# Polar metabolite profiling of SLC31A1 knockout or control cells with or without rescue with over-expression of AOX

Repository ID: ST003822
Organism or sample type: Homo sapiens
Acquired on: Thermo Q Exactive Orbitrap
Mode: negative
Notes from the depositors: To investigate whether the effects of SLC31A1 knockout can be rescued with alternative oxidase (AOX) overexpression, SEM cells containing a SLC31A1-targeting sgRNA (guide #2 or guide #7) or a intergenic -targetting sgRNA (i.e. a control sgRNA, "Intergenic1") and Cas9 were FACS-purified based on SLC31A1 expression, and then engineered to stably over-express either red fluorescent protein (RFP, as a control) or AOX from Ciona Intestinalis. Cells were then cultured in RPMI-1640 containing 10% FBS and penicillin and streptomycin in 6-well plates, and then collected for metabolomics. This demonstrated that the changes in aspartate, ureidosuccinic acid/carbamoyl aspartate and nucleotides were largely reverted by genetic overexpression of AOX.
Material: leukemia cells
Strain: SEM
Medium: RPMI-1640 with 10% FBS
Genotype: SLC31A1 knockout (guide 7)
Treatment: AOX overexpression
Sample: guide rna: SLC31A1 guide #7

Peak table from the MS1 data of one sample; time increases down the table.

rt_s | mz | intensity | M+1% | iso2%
1070 | 84.991 | 2.1e5 | - | -
1070 | 98.025 | 1.5e5 | - | -
1070 | 483.875 | 1.5e5 | - | -
1070 | 349.390 | 1.1e5 | - | -
1070 | 189.008 | 1.0e5 | - | -
1070 | 73.978 | 9.9e4 | - | -
1070 | 188.870 | 9.5e4 | - | -
1071 | 190.955 | 1.2e6 | - | -
1071 | 226.018 | 1.0e6 | - | -
1071 | 124.002 | 6.5e5 | - | -
1071 | 147.963 | 5.4e5 | - | -
1071 | 352.863 | 3.0e5 | - | -
1071 | 163.014 | 2.4e5 | - | -
1071 | 182.923 | 1.8e5 | - | -
1071 | 96.978 | 1.5e5 | - | -
1071 | 220.919 | 1.4e5 | - | -
1071 | 188.956 | 1.1e5 | - | -
1072 | 164.978 | 1.1e6 | - | -
1072 | 134.973 | 3.8e5 | - | -
1072 | 246.898 | 3.5e5 | - | -
1072 | 162.904 | 2.7e5 | - | -
1072 | 225.969 | 1.9e5 | - | -
1072 | 103.413 | 1.6e5 | - | -
1072 | 120.972 | 1.4e5 | - | -
1072 | 295.924 | 7.8e4 | - | -
1074 | 227.948 | 1.4e6 | - | -
1074 | 272.922 | 1.2e6 | - | -
1074 | 348.889 | 1.1e6 | - | -
1074 | 613.302 | 8.3e5 | - | -
1074 | 767.419 | 7.6e5 | - | -
1074 | 442.866 | 7.3e5 | - | -
1074 | 654.792 | 6.4e5 | - | -
1074 | 772.251 | 5.8e5 | - | -
1074 | 123.971 | 4.4e5 | - | -
1074 | 91.639 | 3.4e5 | - | -
1074 | 188.929 | 2.7e5 | - | -
1074 | 375.871 | 2.4e5 | - | -
1074 | 378.887 | 2.2e5 | - | -
1074 | 392.856 | 2.0e5 | - | -
1074 | 162.970 | 1.9e5 | - | -
1074 | 271.946 | 1.8e5 | - | -
1074 | 73.978 | 1.8e5 | - | -
1074 | 458.827 | 1.6e5 | - | -
1074 | 101.989 | 1.5e5 | - | -
1074 | 76.200 | 1.5e5 | - | -
1074 | 383.890 | 1.4e5 | - | -
1074 | 91.638 | 1.3e5 | - | -
1074 | 257.922 | 1.3e5 | - | -
1074 | 771.257 | 1.3e5 | - | -
1074 | 82.087 | 1.2e5 | - | -
1074 | 285.990 | 1.2e5 | - | -
1075 | 620.816 | 3.0e5 | - | -
1075 | 877.714 | 1.6e6 | - | -
1075 | 189.943 | 8.4e5 | - | -
1075 | 864.725 | 8.3e5 | - | -
1075 | 739.262 | 8.1e5 | - | -
1075 | 666.283 | 7.4e5 | 11 | -
1075 | 296.908 | 7.1e5 | - | -
1075 | 970.690 | 6.3e5 | - | -
1075 | 739.763 | 3.5e5 | - | -
1075 | 779.765 | 3.5e5 | - | -
1075 | 692.787 | 3.4e5 | - | -
1075 | 633.799 | 3.1e5 | - | -
1075 | 944.030 | 2.9e5 | - | -
1075 | 315.402 | 2.2e5 | - | -
1075 | 580.815 | 2.2e5 | - | -
1075 | 840.764 | 2.0e5 | - | -
1075 | 683.779 | 1.8e5 | - | -
1075 | 400.654 | 1.2e5 | - | -
1075 | 555.827 | 1.2e5 | - | -
1075 | 441.895 | 1.1e5 | - | -
1075 | 466.859 | 1.0e5 | - | -
1075 | 369.387 | 9.3e4 | - | -
1075 | 93.861 | 8.4e4 | - | -
1075 | 394.853 | 8.3e4 | - | -
1077 | 230.936 | 1.1e6 | - | -
1077 | 228.909 | 2.0e5 | - | -
1077 | 294.939 | 1.7e5 | - | -
1077 | 645.293 | 1.6e5 | - | -
1077 | 228.951 | 1.5e5 | - | -
1077 | 613.804 | 1.5e6 | - | -
1077 | 256.927 | 1.3e6 | - | -
1077 | 277.925 | 1.3e6 | - | -
1077 | 802.744 | 1.3e6 | - | -
1077 | 897.710 | 1.2e6 | 15 | -
1077 | 336.901 | 1.2e6 | - | -
1077 | 480.854 | 1.1e6 | - | -
1077 | 82.975 | 1.1e6 | - | -
1077 | 465.857 | 1.0e6 | - | -
1077 | 171.961 | 8.9e5 | - | -
1077 | 522.864 | 8.5e5 | - | -
1077 | 789.410 | 7.7e5 | - | -
1077 | 719.266 | 7.5e5 | 92 | -
1077 | 343.897 | 7.1e5 | - | -
1077 | 754.089 | 6.9e5 | - | -
1077 | 931.699 | 6.9e5 | - | -
1077 | 163.994 | 6.9e5 | - | -
1077 | 860.054 | 6.6e5 | - | -
1077 | 826.735 | 6.6e5 | - | -
1077 | 950.694 | 6.1e5 | - | -
1077 | 633.298 | 5.6e5 | - | -
1077 | 190.944 | 5.5e5 | - | -
1077 | 588.837 | 5.5e5 | - | -
1077 | 845.231 | 5.1e5 | 87 | -
1077 | 772.752 | 4.4e5 | - | -
1077 | 706.785 | 4.3e5 | - | -
1077 | 185.976 | 4.2e5 | - | -
1077 | 792.247 | 4.2e5 | - | -
1077 | 560.820 | 4.2e5 | - | -
1077 | 243.980 | 4.0e5 | - | -
1077 | 548.829 | 3.8e5 | - | -
1077 | 286.891 | 3.7e5 | - | -
1077 | 673.800 | 3.4e5 | - | -
1077 | 878.216 | 3.1e5 | 82 | -
1077 | 628.831 | 2.4e5 | - | -
1077 | 865.732 | 2.3e5 | - | -
1077 | 489.854 | 2.3e5 | - | -
1077 | 898.212 | 2.3e5 | 85 | -
1077 | 211.953 | 2.2e5 | - | -
1077 | 103.413 | 2.1e5 | - | -
1077 | 116.963 | 1.9e5 | - | -
1077 | 718.273 | 1.6e5 | - | -
1077 | 751.261 | 1.6e5 | - | -
1077 | 335.931 | 1.5e5 | - | -
1077 | 417.863 | 1.4e5 | - | -
1077 | 351.963 | 1.4e5 | - | -
1077 | 83.726 | 1.3e5 | - | -
1077 | 595.819 | 1.2e5 | - | -
1077 | 587.853 | 1.1e5 | - | -
1077 | 87.974 | 1.1e5 | - | -
1078 | 453.851 | 1.5e6 | - | -
1078 | 526.829 | 9.2e5 | - | -
1078 | 505.849 | 4.6e5 | - | -
1078 | 648.121 | 1.8e5 | - | -
1078 | 311.939 | 1.5e5 | - | -
1078 | 163.964 | 1.1e6 | - | -
1078 | 362.892 | 1.1e6 | - | -
1078 | 296.920 | 9.7e5 | - | -
1078 | 164.965 | 8.9e5 | - | -
1078 | 484.851 | 8.4e5 | - | -
1078 | 838.063 | 7.5e5 | - | -
1078 | 683.445 | 6.6e5 | - | -
1078 | 983.679 | 6.5e5 | 17 | -
1078 | 547.828 | 6.2e5 | - | -
1078 | 244.963 | 5.3e5 | - | -
1078 | 653.799 | 4.5e5 | - | -
1078 | 408.884 | 4.4e5 | - | -
1078 | 895.374 | 4.4e5 | - | -
1078 | 237.932 | 4.3e5 | - | -
1078 | 866.726 | 3.6e5 | - | -
1078 | 696.776 | 3.4e5 | - | -
1078 | 580.315 | 3.1e5 | - | -
1078 | 698.278 | 2.7e5 | - | -
1078 | 932.699 | 2.6e5 | - | -
1078 | 156.955 | 2.5e5 | - | -
1078 | 335.398 | 2.3e5 | - | -
1078 | 349.390 | 2.3e5 | - | -
1078 | 377.911 | 2.2e5 | - | -
1078 | 571.823 | 2.1e5 | - | -
1078 | 661.452 | 2.0e5 | - | -
1078 | 984.181 | 1.9e5 | 60 | -
1078 | 559.324 | 1.9e5 | - | -
1078 | 699.778 | 1.6e5 | - | -
1078 | 191.951 | 1.5e5 | - | -
1078 | 266.929 | 1.4e5 | - | -
1078 | 288.888 | 1.4e5 | - | -
1078 | 82.087 | 1.3e5 | - | -
1078 | 674.302 | 1.3e5 | - | -
1078 | 100.219 | 1.2e5 | - | -
1078 | 73.727 | 1.1e5 | - | -
1078 | 363.887 | 1.0e5 | - | -
1078 | 254.930 | 1.0e5 | - | -
1079 | 684.113 | 1.8e5 | - | -
1080 | 184.968 | 1.6e6 | - | -
1080 | 206.950 | 1.1e6 | - | -
1080 | 825.734 | 1.0e6 | - | -
1080 | 732.096 | 6.5e5 | - | -
1080 | 686.282 | 6.1e5 | - | -
1080 | 468.856 | 5.7e5 | - | -
1080 | 560.318 | 5.4e5 | - | -
1080 | 375.923 | 5.0e5 | - | -
1080 | 760.760 | 4.3e5 | - | -
1080 | 759.767 | 4.2e5 | - | -
1080 | 150.963 | 4.1e5 | - | -
1080 | 825.232 | 4.0e5 | - | -
1080 | 726.781 | 4.0e5 | - | -
1080 | 388.888 | 3.5e5 | - | -
1080 | 931.196 | 3.4e5 | - | -
1080 | 792.747 | 3.2e5 | - | -
1080 | 378.887 | 2.5e5 | - | -
1080 | 813.741 | 2.5e5 | - | -
1080 | 812.750 | 2.4e5 | - | -
1080 | 601.806 | 2.0e5 | - | -
1080 | 454.352 | 1.8e5 | - | -
1080 | 73.978 | 1.8e5 | - | -
1080 | 138.999 | 1.6e5 | - | -
1080 | 372.895 | 1.4e5 | - | -
1080 | 387.880 | 1.3e5 | - | -
1080 | 81.991 | 1.2e5 | - | -
1081 | 482.872 | 1.4e6 | - | -
1081 | 481.888 | 3.4e5 | - | -
1081 | 449.862 | 2.5e5 | - | -
1081 | 400.912 | 2.0e5 | - | -
1081 | 294.870 | 2.0e5 | - | -
1081 | 334.930 | 2.0e5 | - | -
1081 | 294.932 | 1.3e5 | - | -
1081 | 611.816 | 1.1e5 | - | -
1081 | 440.924 | 1.1e5 | - | -
1081 | 312.915 | 1.3e6 | - | -
1081 | 402.885 | 6.8e5 | - | -
1081 | 614.805 | 5.6e5 | - | -
1081 | 295.406 | 5.3e5 | - | -
1081 | 228.923 | 4.3e5 | - | -
1081 | 686.783 | 4.3e5 | - | -
1081 | 873.385 | 4.1e5 | - | -
1081 | 99.006 | 3.9e5 | - | -
1081 | 124.972 | 3.3e5 | - | -
1081 | 567.832 | 3.1e5 | - | -
1081 | 168.962 | 2.4e5 | - | -
1081 | 165.974 | 2.4e5 | - | -
1081 | 228.840 | 2.3e5 | - | -
1081 | 420.865 | 2.2e5 | - | -
1081 | 205.974 | 2.1e5 | - | -
1081 | 574.822 | 1.9e5 | - | -
1081 | 306.922 | 1.8e5 | - | -
1081 | 600.818 | 1.8e5 | - | -
1081 | 665.289 | 1.3e5 | - | -
1081 | 356.905 | 1.3e5 | - | -
1081 | 109.041 | 1.3e5 | - | -
1081 | 199.956 | 1.2e5 | - | -
1081 | 469.855 | 8.7e4 | - | -
1083 | 140.978 | 1.3e6 | - | -
1083 | 838.399 | 1.8e5 | - | -
1083 | 720.770 | 1.7e5 | - | -
1083 | 402.373 | 1.4e5 | - | -
1083 | 294.769 | 1.2e5 | - | -
1083 | 285.006 | 9.8e4 | - | -
1084 | 167.961 | 4.0e5 | - | -
1084 | 707.775 | 2.5e5 | - | -
1084 | 754.424 | 2.0e5 | - | -
1084 | 590.817 | 1.9e5 | - | -
1084 | 694.805 | 1.5e5 | - | -
1084 | 122.024 | 1.4e5 | - | -
1084 | 527.330 | 1.4e5 | - | -
1084 | 229.027 | 1.2e5 | - | -
1084 | 123.004 | 1.1e5 | - | -
1084 | 334.734 | 1.1e5 | - | -
1084 | 654.302 | 8.0e4 | - | -
1085 | 297.915 | 1.5e5 | - | -
1086 | 162.967 | 5.7e5 | - | -
1086 | 162.905 | 2.8e5 | - | -
1086 | 334.880 | 2.6e5 | - | -
1086 | 230.948 | 2.2e5 | - | -
1086 | 188.956 | 1.9e5 | - | -
1086 | 182.989 | 1.8e5 | - | -
1086 | 646.792 | 1.7e5 | - | -
1086 | 122.931 | 1.3e5 | - | -
1086 | 163.018 | 1.3e5 | - | -
1086 | 270.961 | 1.3e5 | - | -
1086 | 352.946 | 1.2e5 | - | -
1086 | 369.386 | 1.2e5 | - | -
1086 | 412.887 | 1.1e5 | - | -
1086 | 645.294 | 1.0e5 | - | -
1086 | 182.924 | 9.3e4 | - | -
1087 | 294.887 | 2.6e5 | - | -
1087 | 454.853 | 1.2e5 | - | -
1087 | 478.858 | 1.2e5 | - | -
1087 | 540.820 | 1.1e5 | - | -
1089 | 127.004 | 2.0e5 | - | -
1089 | 102.990 | 1.6e5 | - | -
1089 | 878.714 | 1.3e5 | - | -
1089 | 111.020 | 1.2e5 | - | -
1089 | 227.022 | 7.5e4 | - | -
1090 | 162.967 | 4.2e5 | - | -
1090 | 767.754 | 2.2e5 | - | -
1090 | 138.999 | 1.1e5 | - | -
1090 | 466.859 | 1.0e5 | - | -
1090 | 590.817 | 9.1e4 | - | -
1090 | 363.887 | 8.2e4 | - | -
1091 | 188.931 | 2.0e5 | - | -
1091 | 172.958 | 1.9e5 | - | -
1091 | 228.947 | 1.7e5 | - | -
1091 | 200.958 | 1.5e5 | - | -
1091 | 188.957 | 1.5e5 | - | -
1093 | 412.886 | 8.8e4 | - | -
1094 | 693.767 | 3.4e5 | - | -
1094 | 587.799 | 1.2e5 | - | -
1094 | 567.802 | 3.2e5 | - | -
1094 | 461.838 | 2.0e5 | - | -
1094 | 799.732 | 1.9e5 | - | -
1094 | 852.716 | 1.8e5 | - | -
1094 | 376.870 | 1.4e5 | - | -
1094 | 905.696 | 1.4e5 | - | -
1094 | 621.789 | 9.6e4 | - | -
1094 | 356.375 | 9.2e4 | - | -
1096 | 375.870 | 8.4e5 | - | -
1096 | 640.783 | 3.9e5 | 13 | -
1096 | 726.752 | 3.1e5 | - | -
1096 | 779.736 | 3.0e5 | - | -
1096 | 746.748 | 2.9e5 | - | -
1096 | 832.715 | 2.4e5 | - | -
1096 | 668.766 | 2.3e5 | - | -
1096 | 794.733 | 1.4e5 | - | -
1096 | 958.681 | 1.2e5 | - | -
1096 | 860.704 | 8.1e4 | - | -
1096 | 808.064 | 7.6e4 | - | -
1097 | 408.856 | 1.2e6 | 8 | -
1097 | 355.874 | 1.1e6 | 10 | -
1097 | 673.770 | 3.7e5 | - | -
1097 | 620.786 | 3.1e5 | - | -
1097 | 522.807 | 1.2e6 | - | -
1097 | 628.774 | 8.6e5 | - | -
1097 | 562.801 | 7.2e5 | 7 | -
1097 | 840.707 | 5.5e5 | 14 | 13
1097 | 734.739 | 5.3e5 | - | -
1097 | 946.672 | 2.9e5 | - | -
1097 | 162.968 | 2.9e5 | - | -
1097 | 701.754 | 2.1e5 | - | -
1097 | 754.736 | 1.5e5 | - | -
1097 | 127.004 | 1.4e5 | - | -
1097 | 924.687 | 1.3e5 | - | -
1097 | 938.680 | 1.0e5 | - | -
1097 | 595.786 | 9.9e4 | - | -
1097 | 774.733 | 9.6e4 | - | -
1097 | 694.268 | 8.1e4 | - | -
1099 | 681.758 | 2.3e5 | 15 | -
1099 | 575.790 | 1.2e5 | - | -
1099 | 288.896 | 1.8e5 | - | -
1099 | 648.770 | 1.7e5 | 25 | -
1099 | 415.859 | 1.2e5 | - | -
1099 | 409.358 | 1.1e5 | - | -
1099 | 629.776 | 1.1e5 | - | -
1099 | 524.806 | 9.6e4 | - | -
1099 | 630.774 | 9.0e4 | - | -
1099 | 564.801 | 8.7e4 | - | -
1099 | 690.744 | 7.4e4 | - | -
1100 | 95.986 | 8.4e5 | - | -
1100 | 246.904 | 5.9e5 | - | -
1100 | 124.002 | 3.4e5 | - | -
1100 | 383.857 | 2.8e5 | 21 | -
1100 | 311.881 | 2.3e5 | - | -
1100 | 392.881 | 2.1e5 | - | -
1100 | 962.647 | 1.9e5 | - | -
1100 | 432.874 | 1.6e5 | - | -
1100 | 603.773 | 1.5e5 | - | -
1100 | 656.757 | 1.4e5 | - | -
1100 | 762.724 | 1.3e5 | - | -
1100 | 498.845 | 1.2e5 | - | -
1100 | 500.825 | 1.1e5 | - | -
1100 | 795.708 | 8.9e4 | - | -
1100 | 523.810 | 8.8e4 | - | -
1100 | 378.866 | 8.2e4 | - | -
1100 | 815.706 | 7.7e4 | - | -
1100 | 481.831 | 7.5e4 | - | -
1102 | 363.861 | 4.2e5 | - | -
1102 | 477.812 | 1.1e5 | - | -
1102 | 312.876 | 4.0e5 | - | -
1102 | 856.681 | 3.2e5 | - | -
1102 | 269.901 | 2.8e5 | - | -
1102 | 750.715 | 2.5e5 | - | -
1102 | 636.761 | 1.6e5 | 23 | -
1102 | 689.744 | 1.5e5 | - | -
1102 | 583.777 | 1.4e5 | - | -
1102 | 272.901 | 1.3e5 | - | -
1102 | 469.825 | 1.3e5 | - | -
1102 | 540.779 | 1.0e5 | - | -
1102 | 803.696 | 1.0e5 | - | -
1102 | 293.899 | 1.0e5 | - | -
1102 | 163.016 | 7.8e4 | - | -
1103 | 644.748 | 4.1e5 | 18 | 19
1103 | 578.775 | 3.5e5 | - | -
1103 | 286.917 | 3.4e5 | - | -
1103 | 220.945 | 3.0e5 | - | -
1103 | 326.909 | 2.3e5 | - | -
1103 | 309.894 | 2.0e5 | 21 | -
1103 | 325.926 | 1.1e5 | - | -
1103 | 538.780 | 6.1e5 | 5 | -
1103 | 284.899 | 5.6e5 | - | -
1103 | 180.933 | 4.0e5 | - | -
1103 | 872.655 | 1.9e5 | - | -
1103 | 684.742 | 1.2e5 | - | -
1103 | 664.743 | 1.2e5 | - | -
1103 | 697.731 | 1.2e5 | - | -
1103 | 206.929 | 1.1e5 | - | -
1103 | 364.860 | 1.0e5 | - | -
1103 | 203.930 | 1.0e5 | - | -
1103 | 516.799 | 8.8e4 | - | -
1103 | 700.716 | 8.6e4 | - | -
1103 | 425.829 | 7.6e4 | - | -
1103 | 179.938 | 7.5e4 | - | -
1105 | 472.809 | 1.0e6 | - | -
1105 | 424.830 | 3.8e5 | - | -
1105 | 285.933 | 2.4e5 | - | -
1105 | 368.843 | 2.3e5 | - | -
1105 | 766.689 | 2.1e5 | - | -
1105 | 371.848 | 2.1e5 | - | -
1105 | 474.807 | 1.7e5 | - | -
1105 | 391.842 | 1.5e5 | 21 | -
1105 | 485.799 | 1.3e5 | - | -
1105 | 532.772 | 9.1e4 | - | -
